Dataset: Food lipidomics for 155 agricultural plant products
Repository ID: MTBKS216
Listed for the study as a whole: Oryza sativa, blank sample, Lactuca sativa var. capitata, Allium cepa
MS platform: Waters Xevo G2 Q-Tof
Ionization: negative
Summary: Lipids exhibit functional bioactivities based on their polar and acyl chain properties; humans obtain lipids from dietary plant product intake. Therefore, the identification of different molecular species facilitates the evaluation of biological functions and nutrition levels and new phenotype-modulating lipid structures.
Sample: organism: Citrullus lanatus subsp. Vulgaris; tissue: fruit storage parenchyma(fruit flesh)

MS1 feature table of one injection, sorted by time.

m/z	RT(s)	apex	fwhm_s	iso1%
161.039	561	1.5e2	2	-
124.052	561	2.8e2	3	-
492.108	561	1.7e2	2	-
121.041	561	2.0e2	3	-
257.819	561	2.9e2	3	-
320.724	562	2.3e2	2	-
195.811	562	4.9e2	6	-
221.841	562	2.7e2	4	-
324.710	562	3.0e2	5	-
181.936	562	1.6e2	1	-
671.460	563	4.5e2	1	-
320.718	563	3.3e2	3	-
693.456	563	1.8e2	3	-
734.455	563	1.5e2	2	-
201.802	563	1.5e2	2	-
257.823	563	1.5e2	2	-
110.040	563	2.1e2	1	-
127.050	563	3.1e2	1	-
144.882	563	3.0e2	6	-
299.204	564	5.2e2	6	-
201.961	564	1.5e2	3	-
106.043	565	2.3e2	5	-
204.939	565	1.5e2	4	-
322.715	565	3.8e2	4	-
320.715	565	2.4e2	3	-
300.209	565	2.4e2	2	-
107.025	566	2.4e2	2	-
219.847	566	4.8e2	4	-
146.965	566	4.3e2	3	-
164.838	566	1.6e2	4	-
181.938	567	3.2e2	1	-
106.038	567	1.6e2	2	-
121.043	567	1.5e2	1	-
134.035	567	3.0e2	3	-
148.053	567	1.8e2	7	-
299.201	568	5.1e2	2	-
219.844	568	3.6e2	3	-
320.722	568	2.8e2	3	-
124.052	568	2.7e2	2	-
123.056	568	2.6e2	3	-
199.805	568	2.4e2	1	-
162.890	568	1.7e2	3	-
218.876	568	1.5e2	2	-
255.821	568	2.6e2	3	-
124.057	568	1.9e2	2	-
137.035	568	1.7e2	2	-
243.900	569	5.0e2	1	-
199.798	569	2.1e2	2	-
130.042	569	2.3e2	2	-
492.120	569	1.7e2	2	-
320.715	569	5.4e2	3	-
695.472	569	2.2e2	6	-
146.965	570	4.1e2	3	-
669.440	570	3.5e2	3	-
123.057	570	3.2e2	1	-
216.884	570	2.6e2	3	-
432.640	571	2.0e2	3	-
181.934	571	1.8e2	3	-
697.486	571	1.8e2	2	-
187.942	571	2.9e2	2	-
182.839	571	2.1e2	3	-
121.041	571	1.9e2	2	-
322.718	571	4.2e2	4	-
124.049	571	2.2e2	2	-
324.714	572	1.9e2	2	-
136.054	572	3.2e2	1	-
181.940	572	1.8e2	4	-
219.845	572	4.6e2	2	-
259.822	573	2.1e2	2	-
221.843	573	4.2e2	5	-
255.828	573	2.1e2	2	-
122.034	573	1.7e2	2	-
320.715	573	3.6e2	2	-
107.026	573	2.2e2	5	-
257.819	574	2.2e2	4	-
110.041	574	1.7e2	1	-
136.053	574	3.3e2	1	-
195.811	575	4.7e2	7	-
106.045	575	4.1e2	2	-
142.883	575	3.7e2	1	-
123.055	575	2.2e2	7	-
331.196	575	2.0e2	2	-
134.036	575	2.0e2	1	-
485.279	575	1.5e2	3	-
758.464	575	1.6e2	2	-
137.035	576	2.2e2	2	-
148.050	576	2.0e2	4	-
243.902	576	2.8e2	2	-
144.881	577	4.2e2	7	-
134.029	577	1.8e2	2	-
324.709	577	1.6e2	2	-
180.861	577	1.5e2	2	-
221.840	577	3.1e2	2	-
144.887	577	2.4e2	3	-
243.900	578	3.5e2	2	-
219.846	578	4.6e2	4	-
127.053	578	1.9e2	2	-
187.941	578	1.9e2	2	-
139.009	578	1.8e2	2	-
320.715	578	5.4e2	3	-
